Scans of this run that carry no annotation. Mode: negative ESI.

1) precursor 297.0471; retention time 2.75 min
74.9894 / 2; 92.9997 / 2; 149.0084 / 58; 223.0281 / 4; 264.9845 / 46;
281.0158 / 26; 282.9953 / 7; 297.0471 / 100

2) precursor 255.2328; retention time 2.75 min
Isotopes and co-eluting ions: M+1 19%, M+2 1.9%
255.2329 / 100

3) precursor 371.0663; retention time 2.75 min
89.0414 / 100; 149.0085 / 10; 223.0278 / 31; 281.0154 / 9; 339.0040 / 6;
371.0672 / 9

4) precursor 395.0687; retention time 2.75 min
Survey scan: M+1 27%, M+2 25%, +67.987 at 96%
205.0204 / 27; 247.0309 / 100; 340.4144 / 7; 342.6905 / 8; 395.0688 / 14

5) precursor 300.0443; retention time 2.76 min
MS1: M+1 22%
51.0227 / 7; 51.0373 / 7; 63.9086 / 6; 72.0811 / 7; 90.9407 / 6;
149.0089 / 13; 150.0095 / 14; 151.0057 / 16; 214.0504 / 7; 231.1306 / 8;
267.9830 / 21; 283.9945 / 100; 285.9953 / 9; 300.0485 / 65

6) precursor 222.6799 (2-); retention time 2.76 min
74.9893 / 100; 92.9999 / 48; 149.0085 / 72; 206.9960 / 44; 241.0395 / 31

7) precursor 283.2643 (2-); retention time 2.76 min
74.9893 / 4; 92.9999 / 3; 149.0085 / 4; 223.0279 / 100; 283.2642 / 6

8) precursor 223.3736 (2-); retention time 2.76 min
74.9893 / 100; 82.6068 / 10; 92.1519 / 9; 92.9998 / 59; 149.0085 / 80;
163.4789 / 10; 206.9962 / 36; 241.0387 / 32

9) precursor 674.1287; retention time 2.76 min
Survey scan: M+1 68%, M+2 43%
61.8958 / 4; 61.9869 / 100; 74.9703 / 4; 232.0097 / 5; 274.9370 / 6;
334.7801 / 6; 491.0013 / 9; 491.9998 / 23; 492.9980 / 38; 493.9984 / 77;
573.4441 / 6

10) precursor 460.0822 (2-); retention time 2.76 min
53.5576 / 3; 61.5261 / 3; 72.9206 / 3; 74.7867 / 3; 79.2920 / 3;
83.3079 / 3; 89.0414 / 88; 110.4629 / 4; 111.5466 / 3; 206.2318 / 5;
218.0681 / 4; 281.0154 / 24; 282.9954 / 8; 296.3538 / 4; 299.9026 / 5;
339.0038 / 16; 355.0341 / 6; 371.0663 / 100; 445.0842 / 10

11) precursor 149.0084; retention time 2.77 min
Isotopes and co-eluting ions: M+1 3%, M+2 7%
74.9892 / 8; 93.0000 / 6; 149.0085 / 100

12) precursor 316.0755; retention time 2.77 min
74.9893 / 12; 76.9859 / 4; 91.0207 / 100; 92.0197 / 33; 92.0250 / 6;
92.9999 / 17; 93.0176 / 36; 93.9994 / 5; 94.0207 / 4; 94.9968 / 7;
224.0269 / 3; 300.0460 / 3

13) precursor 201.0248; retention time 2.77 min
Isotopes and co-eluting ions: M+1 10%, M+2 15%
59.0124 / 100; 157.0342 / 5; 159.0136 / 6; 201.0251 / 10

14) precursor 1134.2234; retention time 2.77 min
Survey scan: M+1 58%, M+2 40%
232.7892 / 14; 376.8894 / 16; 377.7560 / 15; 388.7339 / 13; 433.9603 / 14;
476.7936 / 14; 490.9993 / 100; 492.0009 / 72; 543.6824 / 14; 883.4730 / 18

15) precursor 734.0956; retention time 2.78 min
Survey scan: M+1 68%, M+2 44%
61.9869 / 100; 238.7628 / 7; 392.2033 / 8; 436.9950 / 7

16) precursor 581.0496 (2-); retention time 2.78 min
53.6823 / 6; 59.0124 / 14; 59.7590 / 6; 61.3867 / 6; 62.0108 / 6;
66.6470 / 6; 89.0414 / 22; 95.1079 / 6; 165.0404 / 7; 223.0281 / 10;
225.6154 / 7; 282.9962 / 11; 299.0277 / 23; 340.9839 / 53; 415.0040 / 10;
431.0319 / 33; 490.9987 / 100; 521.0845 / 72

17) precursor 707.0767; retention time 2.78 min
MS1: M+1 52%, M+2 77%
169.8319 / 13; 233.9837 / 14; 407.8606 / 12; 429.4436 / 12; 491.0007 / 100;
595.3041 / 15

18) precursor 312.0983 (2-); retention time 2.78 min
56.9679 / 4; 62.4572 / 5; 68.4663 / 4; 68.5093 / 4; 71.0788 / 5;
74.9893 / 9; 78.0459 / 4; 78.2328 / 5; 80.1616 / 5; 89.0414 / 32;
90.0453 / 7; 90.1690 / 5; 91.0207 / 100; 93.0000 / 19; 93.7933 / 5;
102.0536 / 5; 130.9884 / 5; 165.0464 / 5; 178.3665 / 6; 206.6499 / 6;
222.0498 / 13; 280.0376 / 7; 291.7670 / 6; 305.9157 / 6; 312.1013 / 54

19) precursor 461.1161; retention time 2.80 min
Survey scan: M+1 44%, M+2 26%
89.0414 / 91; 264.9841 / 4; 281.0160 / 28; 282.9944 / 7; 339.0038 / 20;
355.0349 / 8; 357.0140 / 3; 371.0659 / 100; 445.0845 / 10; 461.1161 / 4

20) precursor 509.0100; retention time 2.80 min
73.0265 / 5; 89.0415 / 17; 112.1432 / 5; 132.0514 / 7; 268.9442 / 10;
283.0126 / 7; 342.9623 / 8; 372.0672 / 7; 373.0627 / 20; 418.9592 / 100;
449.0442 / 14

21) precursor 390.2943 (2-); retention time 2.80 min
59.0124 / 37; 149.0083 / 3; 208.9757 / 24; 209.9755 / 22; 267.9642 / 9;
282.9957 / 20; 283.9955 / 57; 299.0265 / 31; 300.0270 / 100; 301.0259 / 3;
302.0057 / 8; 374.0468 / 7

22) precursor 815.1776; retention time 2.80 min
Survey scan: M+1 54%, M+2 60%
85.9248 / 25; 89.0414 / 100; 186.8447 / 29; 232.1233 / 24; 235.8616 / 34;
265.1386 / 31; 491.0008 / 85

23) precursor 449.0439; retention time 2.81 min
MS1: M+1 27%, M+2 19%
89.0412 / 21; 91.0384 / 7; 159.0493 / 6; 266.9649 / 8; 268.9431 / 100;
282.9965 / 11; 299.0269 / 13; 327.9354 / 8; 340.9831 / 12; 342.9615 / 64;
358.9905 / 43; 360.9734 / 9; 377.0049 / 23; 402.2370 / 7; 433.0126 / 11;
449.0403 / 57

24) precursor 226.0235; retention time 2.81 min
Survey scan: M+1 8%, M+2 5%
50.0046 / 1; 63.9878 / 1; 74.9895 / 2; 75.9890 / 2; 80.8707 / 1;
92.9999 / 3; 93.9993 / 2; 226.0259 / 100

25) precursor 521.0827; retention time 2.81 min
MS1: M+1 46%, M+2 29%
59.0124 / 46; 89.0414 / 92; 208.9762 / 4; 266.9636 / 7; 281.0163 / 24;
282.9954 / 28; 299.0262 / 21; 339.0033 / 12; 340.9828 / 100; 342.9626 / 10;
355.0342 / 6; 371.0663 / 89; 398.9683 / 16; 415.0014 / 22; 431.0334 / 49;
445.0871 / 8; 449.0401 / 4; 461.1155 / 13; 505.0523 / 7; 521.0834 / 78

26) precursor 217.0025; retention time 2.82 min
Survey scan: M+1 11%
59.0124 / 100; 132.9807 / 4; 174.9917 / 37; 217.0021 / 16

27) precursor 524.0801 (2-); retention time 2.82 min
57.3486 / 7; 59.0124 / 51; 61.9869 / 58; 89.0415 / 89; 90.0449 / 10;
91.0383 / 14; 109.5785 / 8; 244.2910 / 8; 270.2044 / 9; 285.9942 / 13;
340.9809 / 16; 341.9834 / 23; 342.9795 / 37; 343.9825 / 52; 345.9597 / 11;
356.7202 / 9; 372.0661 / 15; 373.0645 / 28; 374.0647 / 64; 401.9694 / 11;
417.9916 / 14; 433.0308 / 10; 434.0267 / 48; 448.0826 / 10; 452.0323 / 16;
464.1157 / 19; 508.0460 / 12; 524.0839 / 100

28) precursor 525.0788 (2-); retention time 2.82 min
51.1732 / 19; 54.0426 / 15; 55.2434 / 16; 59.0124 / 65; 60.2532 / 17;
61.9869 / 62; 72.1534 / 20; 72.9426 / 20; 89.0414 / 68; 89.0511 / 21;
96.8553 / 23; 118.3083 / 18; 126.6999 / 21; 134.9222 / 21; 147.5834 / 20;
168.0351 / 22; 171.4063 / 20; 196.9718 / 20; 342.9823 / 65; 344.9557 / 32;
373.0660 / 27; 375.0608 / 34; 418.1112 / 24; 418.9945 / 25; 435.0244 / 44;
525.0807 / 100

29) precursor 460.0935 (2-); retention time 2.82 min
89.0414 / 90; 223.0285 / 3; 281.0152 / 26; 282.9953 / 8; 339.0027 / 15;
355.0347 / 7; 357.0161 / 3; 371.0661 / 100; 445.0854 / 10

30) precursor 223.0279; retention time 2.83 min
74.9893 / 5; 84.9143 / 1; 88.9100 / 1; 92.9999 / 2; 149.0085 / 4;
206.9964 / 2; 223.0280 / 100

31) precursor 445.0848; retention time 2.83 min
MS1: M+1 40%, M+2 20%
89.0414 / 100; 282.9948 / 14; 339.0035 / 10; 355.0345 / 42; 357.0147 / 8;
445.0851 / 45

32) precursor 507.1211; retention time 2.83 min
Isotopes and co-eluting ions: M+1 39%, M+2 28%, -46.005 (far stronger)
89.0414 / 59; 121.0193 / 5; 182.8911 / 5; 281.0161 / 25; 299.0266 / 10;
339.0007 / 7; 371.0663 / 100; 416.9832 / 15; 445.0829 / 13; 461.1172 / 17

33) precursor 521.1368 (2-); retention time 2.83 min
59.0124 / 34; 89.0414 / 85; 111.4715 / 3; 117.5277 / 3; 127.5900 / 3;
149.0083 / 3; 155.0390 / 3; 266.9633 / 6; 281.0154 / 20; 282.9951 / 30;
299.0270 / 20; 339.0043 / 9; 340.9828 / 97; 342.9619 / 12; 355.0352 / 4;
371.0659 / 100; 398.9700 / 13; 415.0042 / 20; 431.0334 / 46; 445.0854 / 9;
449.0417 / 5; 461.1131 / 15; 505.0519 / 9

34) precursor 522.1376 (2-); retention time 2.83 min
59.0124 / 53; 89.0414 / 100; 90.0407 / 10; 267.9648 / 5; 281.0168 / 9;
282.0168 / 11; 282.9950 / 16; 283.9958 / 17; 299.0270 / 15; 300.0276 / 16;
315.7814 / 4; 340.0048 / 9; 340.9823 / 41; 341.9834 / 82; 342.9604 / 6;
343.9624 / 10; 356.0347 / 8; 358.0150 / 5; 371.0664 / 25; 372.0667 / 89;
399.9713 / 21; 415.0038 / 8; 416.0021 / 28; 431.0341 / 11; 432.0340 / 53;
446.0872 / 9; 450.0435 / 5; 462.1163 / 15

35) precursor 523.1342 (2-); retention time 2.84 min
59.0124 / 59; 89.0414 / 100; 90.0409 / 6; 91.0382 / 14; 281.0157 / 5;
282.9914 / 7; 283.0169 / 8; 284.9950 / 22; 299.0271 / 9; 301.0258 / 9;
340.9794 / 36; 341.9825 / 20; 342.9829 / 82; 344.9607 / 8; 371.0662 / 21;
372.0670 / 18; 373.0649 / 83; 399.9672 / 6; 400.9679 / 16; 415.0022 / 7;
416.9996 / 24; 431.0361 / 6; 432.0372 / 9; 433.0299 / 56; 447.0808 / 11;
451.0278 / 16; 463.1161 / 16; 507.0514 / 8

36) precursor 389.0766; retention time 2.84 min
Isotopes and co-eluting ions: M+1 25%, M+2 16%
59.0124 / 25; 149.0085 / 5; 208.9759 / 37; 266.9637 / 10; 282.9952 / 65;
299.0266 / 100; 301.0050 / 9; 373.0458 / 6

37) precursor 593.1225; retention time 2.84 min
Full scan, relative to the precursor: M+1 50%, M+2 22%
51.0142 / 4; 89.0414 / 100; 340.9818 / 17; 366.1055 / 5; 398.2132 / 5;
413.0228 / 8; 415.0022 / 8; 431.0323 / 14; 593.1232 / 41

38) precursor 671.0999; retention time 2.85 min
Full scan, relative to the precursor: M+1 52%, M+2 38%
490.9998 / 100

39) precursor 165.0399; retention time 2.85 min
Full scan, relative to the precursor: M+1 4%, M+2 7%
74.9893 / 7; 91.0207 / 4; 92.9999 / 5; 149.0085 / 100; 165.0399 / 16

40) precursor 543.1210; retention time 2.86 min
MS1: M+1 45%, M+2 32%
89.0415 / 60; 104.9555 / 8; 161.8893 / 10; 281.0166 / 21; 332.0102 / 11;
339.0035 / 13; 355.0337 / 9; 371.0659 / 100; 445.0834 / 15; 461.1164 / 20

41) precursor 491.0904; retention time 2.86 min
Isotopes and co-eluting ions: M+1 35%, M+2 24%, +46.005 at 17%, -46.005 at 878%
63.0168 / 32; 158.8708 / 35; 342.9626 / 100; 357.7223 / 39; 358.9957 / 94;
449.0434 / 70; 491.0869 / 58

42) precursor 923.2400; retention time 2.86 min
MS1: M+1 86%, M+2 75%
89.0414 / 46; 281.0157 / 16; 282.9951 / 7; 299.0266 / 13; 339.0038 / 13;
355.0344 / 4; 371.0659 / 100; 389.0768 / 3; 445.0845 / 11; 461.1169 / 34

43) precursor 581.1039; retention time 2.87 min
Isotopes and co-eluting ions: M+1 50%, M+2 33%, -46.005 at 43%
59.0124 / 23; 89.0416 / 22; 253.0211 / 11; 282.2042 / 11; 282.9948 / 26;
299.0270 / 33; 340.9836 / 57; 415.0005 / 15; 431.0337 / 32; 447.7606 / 10;
490.9997 / 100; 521.0844 / 69; 537.9942 / 14

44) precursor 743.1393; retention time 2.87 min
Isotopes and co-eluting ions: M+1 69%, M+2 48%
67.9797 / 7; 89.0413 / 65; 176.1064 / 6; 340.9825 / 7; 342.9650 / 8;
349.4302 / 6; 396.3106 / 8; 490.9997 / 100; 517.5937 / 9; 563.0396 / 15;
565.0215 / 9; 653.0887 / 41

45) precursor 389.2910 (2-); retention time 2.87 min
59.0124 / 8; 149.0082 / 4; 208.9758 / 34; 266.9640 / 9; 282.9952 / 65;
299.0265 / 100; 301.0056 / 9; 317.0370 / 3; 373.0441 / 4

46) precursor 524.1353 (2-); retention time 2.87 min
58.0905 / 7; 59.0123 / 42; 61.9869 / 61; 66.1721 / 8; 89.0414 / 100;
90.0406 / 10; 91.0382 / 12; 121.7184 / 8; 135.8393 / 9; 147.4812 / 10;
267.9030 / 9; 341.9822 / 29; 342.9802 / 31; 343.9813 / 53; 372.0661 / 14;
373.0647 / 30; 374.0646 / 72; 401.9687 / 15; 404.0758 / 10; 416.9967 / 10;
417.9955 / 17; 434.0336 / 44; 464.1118 / 20

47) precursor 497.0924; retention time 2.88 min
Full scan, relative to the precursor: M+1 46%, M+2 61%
51.0428 / 70; 258.8579 / 100

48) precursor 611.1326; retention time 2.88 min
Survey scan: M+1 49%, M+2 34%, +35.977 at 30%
89.0414 / 35; 184.0318 / 6; 282.9951 / 16; 340.9827 / 90; 342.9606 / 8;
359.1297 / 6; 398.9716 / 10; 415.0016 / 24; 431.0330 / 36; 449.0452 / 6;
505.0443 / 6; 521.0831 / 100; 546.6697 / 6

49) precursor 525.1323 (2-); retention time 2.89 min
59.0124 / 75; 61.9869 / 80; 81.1494 / 18; 83.8356 / 17; 88.1358 / 18;
89.0415 / 100; 91.0384 / 47; 172.4295 / 22; 192.1328 / 19; 206.2081 / 19;
342.9822 / 42; 343.9810 / 41; 344.9807 / 59; 373.0656 / 29; 375.0594 / 95;
435.0285 / 68; 465.1164 / 24; 520.9330 / 28

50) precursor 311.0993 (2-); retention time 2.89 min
50.0279 / 14; 52.0656 / 16; 60.1287 / 15; 66.6556 / 16; 70.6125 / 16;
78.7579 / 17; 89.0414 / 100; 103.4114 / 17; 181.5501 / 22; 198.8906 / 20;
221.0485 / 18; 223.0301 / 30; 279.0361 / 23; 311.0980 / 97

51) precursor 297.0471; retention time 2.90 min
74.9894 / 3; 149.0085 / 65; 223.0286 / 3; 264.9847 / 45; 281.0161 / 24;
282.9953 / 5; 297.0472 / 100

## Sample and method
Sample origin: Homo sapiens
MS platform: Thermo Scientific Q Exactive Orbitrap
Sample: clinical group: secondary progressive multiple sclerosis; method: lipidomics negative mode; material: cerebrospinal fluid; treatment: intracerebroventricular transplantation of allogeneic neural stem cells; time: 1 month after transplantation; time group: FU1
Project: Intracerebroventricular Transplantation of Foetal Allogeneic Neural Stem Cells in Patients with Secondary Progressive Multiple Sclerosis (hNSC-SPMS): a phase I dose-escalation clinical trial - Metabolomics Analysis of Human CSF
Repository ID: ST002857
